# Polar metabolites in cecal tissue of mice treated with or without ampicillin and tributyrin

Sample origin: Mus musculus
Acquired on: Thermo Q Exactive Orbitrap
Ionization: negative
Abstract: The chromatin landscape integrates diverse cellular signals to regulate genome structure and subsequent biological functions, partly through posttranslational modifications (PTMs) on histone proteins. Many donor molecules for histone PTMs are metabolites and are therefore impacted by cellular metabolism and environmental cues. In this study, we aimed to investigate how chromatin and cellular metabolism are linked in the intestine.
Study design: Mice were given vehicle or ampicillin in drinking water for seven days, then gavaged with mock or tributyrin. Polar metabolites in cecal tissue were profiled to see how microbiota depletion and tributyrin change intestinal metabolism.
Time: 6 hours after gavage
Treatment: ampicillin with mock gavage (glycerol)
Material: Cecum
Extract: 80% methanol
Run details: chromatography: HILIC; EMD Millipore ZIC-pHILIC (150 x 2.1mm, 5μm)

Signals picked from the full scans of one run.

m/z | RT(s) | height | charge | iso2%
855.658 | 177 | 8.5e4 | 1 | -
674.485 | 177 | 7.8e4 | - | -
457.401 | 177 | 5.2e4 | - | -
128.035 | 179 | 2.2e5 | - | -
135.971 | 179 | 9.7e4 | - | -
273.073 | 179 | 4.6e4 | - | -
806.584 | 179 | 1.2e5 | 1 | -
441.406 | 179 | 9.8e4 | - | -
606.410 | 179 | 4.8e4 | - | -
169.098 | 180 | 1.9e5 | - | -
134.895 | 180 | 1.6e5 | - | -
156.067 | 180 | 6.4e4 | - | -
136.892 | 180 | 5.0e4 | - | -
146.046 | 180 | 5.0e4 | - | -
123.902 | 180 | 5.0e4 | - | -
825.549 | 181 | 6.2e4 | - | -
116.929 | 182 | 2.7e5 | - | -
833.610 | 183 | 8.8e4 | - | -
858.679 | 183 | 5.3e4 | 1 | -
60.978 | 184 | 1.0e5 | - | -
84.991 | 184 | 6.7e4 | - | -
193.090 | 184 | 4.5e4 | - | -
824.546 | 184 | 1.2e5 | - | -
778.576 | 184 | 1.0e5 | 1 | -
780.591 | 184 | 4.9e4 | - | -
170.021 | 186 | 1.8e5 | - | -
126.031 | 186 | 8.6e4 | - | -
729.564 | 186 | 5.8e4 | - | -
72.993 | 188 | 1.6e5 | - | -
93.009 | 188 | 7.0e4 | - | -
99.009 | 188 | 4.6e4 | - | -
230.997 | 188 | 4.5e4 | - | -
447.134 | 188 | 1.1e5 | - | -
111.009 | 189 | 5.6e4 | - | -
102.056 | 191 | 3.0e5 | - | -
97.041 | 191 | 2.0e5 | - | -
122.036 | 191 | 1.3e5 | - | -
227.067 | 191 | 6.9e4 | - | -
189.078 | 191 | 6.6e4 | - | -
161.083 | 191 | 5.9e4 | - | -
